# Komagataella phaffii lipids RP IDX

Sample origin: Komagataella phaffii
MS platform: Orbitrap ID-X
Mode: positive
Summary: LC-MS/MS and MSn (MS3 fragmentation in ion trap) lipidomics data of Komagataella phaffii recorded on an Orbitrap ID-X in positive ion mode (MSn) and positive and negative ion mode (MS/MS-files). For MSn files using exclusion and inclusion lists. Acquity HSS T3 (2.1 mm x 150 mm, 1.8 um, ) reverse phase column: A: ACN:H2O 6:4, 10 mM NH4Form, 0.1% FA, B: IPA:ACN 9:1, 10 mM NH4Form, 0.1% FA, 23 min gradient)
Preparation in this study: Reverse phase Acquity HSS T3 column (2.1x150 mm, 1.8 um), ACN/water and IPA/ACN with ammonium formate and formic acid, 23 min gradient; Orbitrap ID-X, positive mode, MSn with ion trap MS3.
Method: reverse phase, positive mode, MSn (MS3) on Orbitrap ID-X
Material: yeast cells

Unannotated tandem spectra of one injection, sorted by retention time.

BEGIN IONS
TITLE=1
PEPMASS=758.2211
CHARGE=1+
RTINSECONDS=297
147.106 999
503.108 488
147.119 473
299.061 365
147.112 270
418.942 225
441.401 220
147.126 205
147.135 201
258.929 188
97.133 117
END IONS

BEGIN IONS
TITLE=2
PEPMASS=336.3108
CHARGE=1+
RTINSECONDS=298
150.990 999
89.002 264
319.211 145
129.912 143
132.994 118
317.999 89
151.869 56
207.207 51
END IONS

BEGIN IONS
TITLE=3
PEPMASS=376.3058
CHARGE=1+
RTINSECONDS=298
171.185 999
158.943 111
335.200 80
127.057 68
240.778 62
307.999 56
358.986 52
121.163 48
135.016 46
101.129 42
133.030 42
251.183 41
END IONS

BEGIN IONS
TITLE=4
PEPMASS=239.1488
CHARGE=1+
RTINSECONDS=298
89.072 999
133.148 148
193.053 86
189.935 56
79.006 50
99.051 46
180.871 42
END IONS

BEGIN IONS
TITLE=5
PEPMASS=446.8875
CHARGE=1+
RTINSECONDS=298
242.999 999
174.863 367
106.939 256
329.120 205
91.118 143
340.967 107
227.236 99
364.414 89
428.890 78
327.009 77
283.253 52
139.892 47
429.425 41
END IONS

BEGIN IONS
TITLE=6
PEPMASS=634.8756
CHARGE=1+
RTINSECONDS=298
227.013 999
362.775 216
363.092 105
294.869 100
304.879 86
430.930 67
361.657 62
372.953 53
514.431 44
615.560 43
END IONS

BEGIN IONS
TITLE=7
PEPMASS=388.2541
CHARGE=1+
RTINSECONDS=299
147.133 999
371.140 639
133.074 572
111.023 340
129.145 321
89.033 320
371.912 224
237.148 92
258.799 76
331.792 72
259.154 69
251.809 66
180.814 61
159.184 52
END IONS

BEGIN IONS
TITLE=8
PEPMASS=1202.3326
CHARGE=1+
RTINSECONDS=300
147.113 999
147.108 995
1073.825 673
355.070 659
1109.249 626
147.100 589
883.086 577
333.745 538
701.797 490
274.913 467
147.094 416
160.987 378
END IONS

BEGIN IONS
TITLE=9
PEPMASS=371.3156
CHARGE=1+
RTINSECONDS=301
129.020 999
111.012 590
147.030 417
70.998 85
355.113 45
END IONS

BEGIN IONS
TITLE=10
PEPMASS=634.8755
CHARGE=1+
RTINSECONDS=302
226.979 999
362.795 326
159.042 174
295.129 164
430.827 112
147.166 74
498.706 58
363.169 48
328.074 48
356.242 44
121.134 41
END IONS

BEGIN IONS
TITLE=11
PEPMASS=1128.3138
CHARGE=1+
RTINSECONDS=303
355.070 999
147.106 765
147.112 621
620.363 465
429.089 462
1080.782 455
841.408 438
147.100 432
384.452 417
657.180 405
198.855 371
259.853 357
314.800 351
299.062 348
440.814 336
298.079 335
180.931 316
174.078 286
120.100 246
108.008 235
106.016 224
108.964 214
END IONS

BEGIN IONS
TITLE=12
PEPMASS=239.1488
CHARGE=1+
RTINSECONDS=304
89.068 999
133.036 327
90.878 197
177.188 145
221.237 113
193.142 81
198.240 66
182.115 61
179.221 53
194.892 43
151.135 40
END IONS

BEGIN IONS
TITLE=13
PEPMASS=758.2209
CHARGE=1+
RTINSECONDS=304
281.025 999
503.156 353
429.039 332
340.977 279
299.049 184
324.926 179
415.007 161
711.812 137
689.785 135
621.657 134
354.992 98
359.322 77
622.889 77
265.043 77
690.875 69
248.795 55
280.709 54
355.379 54
683.609 52
220.960 50
226.953 49
415.442 49
283.112 44
607.344 44
326.889 43
741.465 40
END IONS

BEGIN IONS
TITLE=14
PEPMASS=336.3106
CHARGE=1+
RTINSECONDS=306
150.998 999
89.085 347
159.090 92
90.961 72
71.020 67
83.002 43
END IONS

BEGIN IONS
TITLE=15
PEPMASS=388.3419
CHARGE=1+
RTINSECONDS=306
371.241 999
129.010 635
147.090 532
111.107 369
133.121 316
89.051 155
371.748 114
195.142 97
353.261 70
340.698 52
221.216 48
END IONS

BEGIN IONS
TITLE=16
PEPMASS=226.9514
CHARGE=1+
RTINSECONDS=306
90.994 999
158.892 192
84.949 63
END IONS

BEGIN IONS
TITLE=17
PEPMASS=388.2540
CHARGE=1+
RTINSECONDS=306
129.097 999
146.995 515
111.034 430
371.262 293
177.134 208
89.086 176
70.952 142
133.128 68
101.010 61
283.131 59
150.893 51
372.020 49
175.988 41
END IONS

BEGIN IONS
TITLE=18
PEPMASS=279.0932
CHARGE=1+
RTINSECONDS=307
223.054 999
148.971 927
164.841 583
201.055 503
80.970 390
166.911 284
194.173 132
143.031 130
177.825 112
219.124 109
131.078 103
205.859 98
117.083 94
195.241 92
159.012 79
205.247 74
110.056 58
122.022 58
END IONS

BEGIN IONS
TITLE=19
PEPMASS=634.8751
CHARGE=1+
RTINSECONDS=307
226.999 999
158.863 352
362.824 185
430.993 169
175.959 92
220.092 57
305.113 55
363.282 49
625.825 48
END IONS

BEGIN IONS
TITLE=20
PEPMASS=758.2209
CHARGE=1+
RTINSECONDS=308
280.989 999
689.686 349
503.091 326
340.943 293
415.017 276
429.197 241
498.939 131
578.008 127
621.846 118
741.283 112
299.016 96
622.619 85
248.950 79
712.901 76
355.097 74
325.150 73
428.492 65
430.937 63
448.821 63
266.993 60
690.829 58
264.932 57
371.002 53
491.322 50
444.936 50
372.057 50
690.118 49
359.004 48
647.038 47
503.902 46
711.804 45
END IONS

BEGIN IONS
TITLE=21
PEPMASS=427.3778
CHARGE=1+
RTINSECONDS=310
269.206 999
111.066 704
128.980 558
205.013 513
146.966 493
324.132 446
187.127 403
381.276 365
131.048 291
346.713 281
101.036 258
290.936 246
392.255 237
244.785 236
99.046 209
233.036 206
309.250 183
END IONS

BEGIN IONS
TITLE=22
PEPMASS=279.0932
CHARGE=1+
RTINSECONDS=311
251.075 999
148.948 986
222.923 868
201.075 500
164.866 428
219.089 421
195.115 376
167.075 250
173.089 196
172.137 171
147.071 151
178.127 136
262.137 78
END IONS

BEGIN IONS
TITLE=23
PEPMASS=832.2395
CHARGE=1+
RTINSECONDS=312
355.101 999
221.108 137
428.892 133
133.021 99
401.232 98
679.507 85
529.105 76
787.414 73
281.196 64
424.469 64
424.959 62
359.010 61
359.335 51
END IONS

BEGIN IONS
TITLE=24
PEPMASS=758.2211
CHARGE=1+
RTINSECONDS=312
281.031 999
428.987 628
503.207 574
340.985 425
264.985 237
415.077 199
621.652 165
429.422 98
689.670 93
690.585 84
711.823 84
298.971 81
498.868 75
690.031 73
355.269 71
712.718 71
714.834 70
327.084 68
741.334 64
354.923 57
632.458 55
326.685 47
622.364 47
301.275 45
325.315 44
248.787 43
573.628 43
582.756 42
283.136 41
END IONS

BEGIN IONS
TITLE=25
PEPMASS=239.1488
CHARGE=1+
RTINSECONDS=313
133.114 999
91.068 214
179.095 160
58.987 156
156.134 141
220.953 140
163.067 137
157.062 127
185.016 120
222.063 104
185.815 79
END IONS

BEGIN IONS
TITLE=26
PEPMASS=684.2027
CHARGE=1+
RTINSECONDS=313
429.020 999
354.898 414
340.909 306
429.368 228
479.701 191
284.824 186
358.108 152
659.739 138
221.101 135
424.195 135
239.238 121
638.907 113
224.900 108
268.745 105
355.275 102
667.627 91
209.045 73
86.866 68
223.136 60
307.272 51
END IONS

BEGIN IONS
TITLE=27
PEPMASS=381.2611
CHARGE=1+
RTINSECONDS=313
195.131 999
331.401 481
132.960 404
313.209 379
323.126 347
234.993 345
282.144 333
138.981 289
364.377 241
334.997 214
END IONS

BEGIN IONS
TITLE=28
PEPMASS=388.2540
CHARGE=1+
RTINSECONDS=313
129.055 999
110.975 526
371.064 385
89.064 256
147.038 189
176.992 115
100.979 109
371.374 97
133.068 84
70.993 79
327.118 74
371.726 70
282.199 69
321.054 66
155.147 49
299.679 43
83.017 40
END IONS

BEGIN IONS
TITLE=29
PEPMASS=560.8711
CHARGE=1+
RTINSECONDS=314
289.027 999
220.919 332
357.162 116
416.202 96
425.806 60
244.865 55
305.994 46
356.683 46
446.908 43
399.202 41
433.489 41
542.259 41
END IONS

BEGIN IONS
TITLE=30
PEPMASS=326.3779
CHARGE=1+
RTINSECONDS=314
98.970 999
89.010 459
197.213 452
190.944 446
160.912 443
284.929 410
234.221 376
114.844 365
139.046 325
182.949 315
159.198 295
308.241 242
291.171 211
165.051 185
END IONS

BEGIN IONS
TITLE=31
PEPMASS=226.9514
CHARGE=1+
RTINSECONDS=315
91.003 999
158.961 146
125.912 100
84.965 86
121.094 56
209.098 47
END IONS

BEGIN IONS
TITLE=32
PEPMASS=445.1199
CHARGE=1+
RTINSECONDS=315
359.033 999
428.862 282
91.024 172
340.979 170
429.285 128
111.150 124
148.812 118
428.399 109
166.087 92
129.943 85
428.097 85
316.159 70
427.372 69
128.973 64
235.737 56
204.817 55
308.837 47
163.124 45
316.756 44
83.097 43
342.836 43
END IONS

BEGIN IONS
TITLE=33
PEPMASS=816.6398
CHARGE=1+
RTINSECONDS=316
799.717 999
385.404 159
680.873 151
748.600 145
341.219 107
547.212 96
612.685 96
679.768 85
799.322 75
544.733 70
770.567 68
711.547 66
600.728 64
309.236 54
596.775 53
371.124 50
763.845 47
702.938 44
755.596 43
756.728 42
END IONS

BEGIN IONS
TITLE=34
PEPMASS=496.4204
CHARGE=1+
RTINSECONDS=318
283.084 999
480.173 214
479.315 180
301.067 175
133.027 169
177.112 136
233.192 101
105.047 88
360.767 67
291.949 64
270.998 62
182.920 50
238.945 49
480.474 47
297.305 45
END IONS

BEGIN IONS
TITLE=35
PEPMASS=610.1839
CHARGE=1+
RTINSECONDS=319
355.143 999
474.581 195
239.131 149
89.020 145
148.993 136
564.563 128
284.794 115
298.934 114
223.019 110
473.795 109
593.515 105
556.831 104
269.811 98
520.369 88
311.157 85
104.986 84
338.849 83
225.001 80
355.901 78
337.922 77
496.135 69
221.130 67
254.766 61
130.923 58
427.853 54
220.138 53
177.143 52
414.930 51
235.108 48
545.932 48
161.051 41
END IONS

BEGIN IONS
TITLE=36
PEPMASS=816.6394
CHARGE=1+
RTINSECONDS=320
799.631 999
680.827 153
770.733 140
748.721 108
798.591 106
341.379 98
613.062 88
612.699 85
755.466 71
547.367 69
800.460 53
354.997 48
771.105 45
545.103 45
742.641 41
END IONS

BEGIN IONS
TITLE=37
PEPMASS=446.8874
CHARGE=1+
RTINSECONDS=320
242.972 999
106.888 339
430.179 207
174.870 203
429.090 133
239.165 132
317.176 118
415.087 116
341.403 109
298.176 100
311.011 99
227.122 91
370.268 91
379.082 89
226.788 76
246.969 75
223.014 71
378.751 64
289.156 58
END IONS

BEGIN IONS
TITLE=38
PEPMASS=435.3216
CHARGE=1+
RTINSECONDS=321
149.039 999
166.935 414
322.885 232
71.082 232
391.131 170
254.817 120
419.305 107
279.208 95
232.849 82
164.834 67
300.832 49
END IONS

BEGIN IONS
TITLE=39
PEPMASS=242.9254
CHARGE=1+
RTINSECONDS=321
106.954 999
141.942 453
161.074 392
200.897 367
154.894 346
215.134 334
91.893 329
175.054 264
140.925 228
192.036 223
189.108 217
157.065 204
113.919 143
225.022 130
END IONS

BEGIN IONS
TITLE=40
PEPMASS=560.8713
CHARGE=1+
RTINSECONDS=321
289.081 999
288.754 706
220.877 552
356.885 110
424.900 69
492.930 65
467.985 64
192.076 61
461.004 57
356.437 48
404.066 44
459.275 43
435.172 42
END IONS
